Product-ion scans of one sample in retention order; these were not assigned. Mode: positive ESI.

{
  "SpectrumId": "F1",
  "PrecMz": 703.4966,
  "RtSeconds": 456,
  "mz_array": [703.4969,184.0736,534.5221,607.3919,185.0771,195.0009,701.5179],
  "intensity_array": [100,21,2,2,1,1,1]
}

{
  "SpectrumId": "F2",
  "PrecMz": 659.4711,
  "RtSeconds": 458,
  "mz_array": [659.4706,495.2663,551.3289,607.3902,439.1981,657.4511,496.2672,657.3593,209.0814,337.1709,608.4102,619.4118,123.0845],
  "intensity_array": [100,31,21,7,6,5,5,4,4,3,3,3,3]
}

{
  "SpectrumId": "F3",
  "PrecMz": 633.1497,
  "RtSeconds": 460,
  "mz_array": [633.1505,357.0684,356.0721,631.4647,285.0122,358.0706,223.0639,355.0704,373.0992,299.0594,300.0670,301.0639,224.0656,287.0081],
  "intensity_array": [100,6,2,2,2,2,2,2,2,1,1,1,1,1]
}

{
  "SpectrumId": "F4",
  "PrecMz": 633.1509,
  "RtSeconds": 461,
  "mz_array": [633.1493,357.0670,223.0634,355.0671,285.0080,356.0685,225.0499,266.9983,287.0148,299.0634,358.0641,301.0707,343.0201,631.4624],
  "intensity_array": [100,7,5,5,3,3,3,2,2,2,2,2,1,1]
}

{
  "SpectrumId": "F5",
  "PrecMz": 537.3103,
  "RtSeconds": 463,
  "mz_array": [537.3105,535.2708,282.2801,256.2657,107.9664,281.2937,371.1637,80.9472,507.2886,283.2856],
  "intensity_array": [100,13,11,4,3,3,3,3,2,2]
}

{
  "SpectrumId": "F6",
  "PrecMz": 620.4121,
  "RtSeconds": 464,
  "mz_array": [540.0064,477.9897,558.0168,475.9938,393.9714,455.9867,413.9776,331.9549,415.9730,541.0088,351.9607,289.9435,457.9821,478.9872],
  "intensity_array": [100,35,32,22,19,18,13,12,12,12,7,6,5,5]
}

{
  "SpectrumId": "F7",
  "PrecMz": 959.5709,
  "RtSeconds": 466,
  "mz_array": [959.5696,681.3491,682.3425,335.2621,637.3647,519.2999],
  "intensity_array": [100,6,2,1,1,1]
}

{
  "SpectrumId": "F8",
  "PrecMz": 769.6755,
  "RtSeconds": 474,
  "mz_array": [769.6743,179.0007,197.0108,164.9836,213.0049,194.9956,281.1067,229.0033,488.2848,435.2796,148.0025,214.9854,267.0930,198.9920],
  "intensity_array": [100,40,19,17,17,16,12,11,9,9,9,8,8,7]
}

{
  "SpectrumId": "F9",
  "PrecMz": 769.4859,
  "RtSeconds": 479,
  "mz_array": [769.4866,491.2629,178.9998,194.9996,519.2953,492.2649,197.0110,198.0122,435.2785,164.9855,307.2247,180.9823,488.2829,466.2953],
  "intensity_array": [100,19,9,7,7,6,5,5,4,4,3,3,3,3]
}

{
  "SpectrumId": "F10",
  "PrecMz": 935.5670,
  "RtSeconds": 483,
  "mz_array": [935.5680,683.3716,546.6420],
  "intensity_array": [100,8,5]
}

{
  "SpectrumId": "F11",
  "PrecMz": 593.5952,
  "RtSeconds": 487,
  "mz_array": [310.3098,327.3369,311.3103,142.9390,309.3268,245.2292,328.3391,109.1000,591.4211,282.2778,164.9193,197.0761],
  "intensity_array": [100,27,25,13,10,9,8,7,7,7,6,5]
}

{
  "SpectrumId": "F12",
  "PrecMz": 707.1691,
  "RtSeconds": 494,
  "mz_array": [707.1685,357.0683,356.0723,355.0691,184.0728,361.0299,223.0624,299.0644,286.0120,283.0522,287.0106,301.0627,267.0002,360.0291],
  "intensity_array": [100,7,4,3,3,3,2,2,2,2,2,2,1,1]
}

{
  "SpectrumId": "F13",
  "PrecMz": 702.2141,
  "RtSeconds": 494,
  "mz_array": [355.0710,299.0616,356.0710,223.0634,359.0286,371.1021,285.0099,341.0174,429.0897,281.0519,357.0677,266.9989,372.1013,360.0287],
  "intensity_array": [100,47,43,37,37,29,26,26,25,23,19,18,14,14]
}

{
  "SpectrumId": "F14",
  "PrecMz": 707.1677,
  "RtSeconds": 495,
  "mz_array": [707.1678,184.0739,357.0674,299.0623,223.0633,704.6255,355.0698,356.0686,343.0121,359.0265,705.6168,225.0597,536.5338,361.0310],
  "intensity_array": [100,8,4,4,4,3,3,3,3,3,2,2,2,2]
}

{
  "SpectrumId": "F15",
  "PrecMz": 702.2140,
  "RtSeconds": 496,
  "mz_array": [355.0698,356.0709,223.0626,184.0740,429.0876,359.0285,299.0633,341.0190,285.0121,357.0659,281.0499,266.9990,360.0272,430.0896],
  "intensity_array": [100,45,41,38,33,31,30,18,17,17,15,14,14,12]
}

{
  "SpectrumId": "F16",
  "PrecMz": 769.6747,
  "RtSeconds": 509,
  "mz_array": [769.6758,179.0004,194.9962,229.0024,213.0040,210.9919,197.0123,435.2753,488.2275,164.9876,267.0914,195.9930,281.1032,148.0050],
  "intensity_array": [100,36,30,24,15,12,12,11,10,9,9,8,7,7]
}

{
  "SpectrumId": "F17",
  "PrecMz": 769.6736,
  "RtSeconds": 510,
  "mz_array": [769.6742,179.0018,194.9971,197.0099,210.9907,213.0055,180.9835,229.0015,164.9851,488.2762,435.2818,214.9872,180.0004,196.9767],
  "intensity_array": [100,29,20,14,13,12,12,12,11,9,7,6,6,6]
}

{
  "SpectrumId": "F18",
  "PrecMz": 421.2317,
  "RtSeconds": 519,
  "mz_array": [153.0547,154.0573,419.3460,421.2271,321.1431,146.9807,221.0532,419.2717,203.0474,125.0606,137.1304],
  "intensity_array": [100,16,12,10,7,7,5,4,4,3,3]
}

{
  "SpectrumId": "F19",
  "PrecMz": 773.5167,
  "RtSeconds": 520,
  "mz_array": [773.5175,770.6792,179.0015,771.6752,493.2804,769.6715,194.9961,213.0054,521.3129,197.0117,494.2865,180.0013,210.9918,164.9855],
  "intensity_array": [100,37,19,19,19,17,14,10,10,7,7,7,6,6]
}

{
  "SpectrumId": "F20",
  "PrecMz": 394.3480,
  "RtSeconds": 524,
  "mz_array": [394.3448,134.0966,322.2529,95.0859,173.1332],
  "intensity_array": [100,16,8,6,4]
}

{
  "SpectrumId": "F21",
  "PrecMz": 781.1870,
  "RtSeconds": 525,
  "mz_array": [781.1870,355.0701,357.0681,356.0702,223.0636,358.0681,299.0646,372.0995,281.0512,373.0973,341.0170,361.0274,431.0875,359.0299],
  "intensity_array": [100,10,9,8,5,4,4,4,4,4,4,3,3,3]
}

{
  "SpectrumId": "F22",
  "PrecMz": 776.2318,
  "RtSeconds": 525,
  "mz_array": [355.0695,299.0622,356.0712,371.1020,223.0638,285.0098,341.0171,359.0302,357.0694,429.0879,281.0510,266.9992,300.0617,360.0291],
  "intensity_array": [100,39,38,36,31,24,23,22,22,21,21,13,12,12]
}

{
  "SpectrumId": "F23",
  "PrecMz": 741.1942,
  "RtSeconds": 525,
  "mz_array": [299.0638,281.0504,359.0283,149.0446,300.0628,341.0183,415.0340,147.0663,355.0703,221.0854,282.0511,239.0939,301.0605,225.0428],
  "intensity_array": [100,84,53,46,39,37,33,33,29,28,27,26,24,24]
}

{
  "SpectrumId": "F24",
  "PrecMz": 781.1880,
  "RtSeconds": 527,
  "mz_array": [781.1864,355.0709,357.0654,361.0286,356.0733,281.0502,373.1011,358.0665,431.0866,223.0657,372.0988,343.0208,430.0954,359.0303],
  "intensity_array": [100,10,8,6,6,6,5,4,4,4,3,3,3,3]
}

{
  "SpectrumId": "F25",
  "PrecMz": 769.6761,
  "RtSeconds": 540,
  "mz_array": [769.6714,179.0008,194.9962,197.0118,213.0065,164.9851,229.0016,210.9909,435.2745,180.9807,179.9996,198.9898,249.0788,267.0890],
  "intensity_array": [100,25,24,22,17,17,16,10,9,8,7,7,6,6]
}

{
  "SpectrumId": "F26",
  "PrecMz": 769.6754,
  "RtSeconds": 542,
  "mz_array": [769.6720,194.9957,197.0104,179.0021,229.0006,213.0076,164.9880,180.9816,214.9881,210.9919,181.0001,180.0035,229.9988,249.0818],
  "intensity_array": [100,23,23,21,16,15,13,11,9,6,6,6,6,6]
}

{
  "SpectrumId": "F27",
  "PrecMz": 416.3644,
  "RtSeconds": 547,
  "mz_array": [151.0752,191.1057,416.3648,150.0689,152.0800,177.0903,164.0823,163.0744,123.0797,205.1226,149.0963],
  "intensity_array": [100,21,20,16,14,9,5,4,3,2,2]
}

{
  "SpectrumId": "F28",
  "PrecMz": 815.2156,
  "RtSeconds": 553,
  "mz_array": [355.0708,299.0607,356.0694,221.0840,239.0949,281.0500,359.0265,149.0456,225.0431,357.0671,285.0104,415.0380,266.9979,282.0529],
  "intensity_array": [100,47,30,29,28,24,21,21,19,19,17,15,13,12]
}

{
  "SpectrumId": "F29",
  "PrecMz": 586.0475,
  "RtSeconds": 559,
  "mz_array": [558.0157,586.0482,247.2453,265.2557,455.9824,475.9986,559.0197,266.2563,177.1654,283.2657,494.0065,135.1159,149.1294,331.9656],
  "intensity_array": [100,33,13,12,12,11,10,9,9,7,7,6,6,5]
}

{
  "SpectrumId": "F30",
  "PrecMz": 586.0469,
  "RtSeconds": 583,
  "mz_array": [558.0162,586.0493,475.9940,559.0226,455.9868,393.9737,566.5461,391.9814,494.0008,477.0060,123.0418],
  "intensity_array": [100,44,24,19,18,6,5,5,4,4,4]
}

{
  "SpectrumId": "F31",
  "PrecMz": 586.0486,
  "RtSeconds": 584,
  "mz_array": [558.0177,586.0492,559.0192,393.9720,494.0052,475.9951,455.9948,413.9828,188.0096,299.3167,560.0152,269.9390,561.0282,583.4709],
  "intensity_array": [100,28,10,8,8,7,5,5,4,4,3,3,3,3]
}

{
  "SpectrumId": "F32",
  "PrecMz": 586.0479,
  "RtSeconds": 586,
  "mz_array": [558.0160,586.0461,559.0168,475.9927,495.9948,413.9749,455.9908,289.9422,393.9668,282.3104],
  "intensity_array": [100,58,17,12,7,6,6,5,5,4]
}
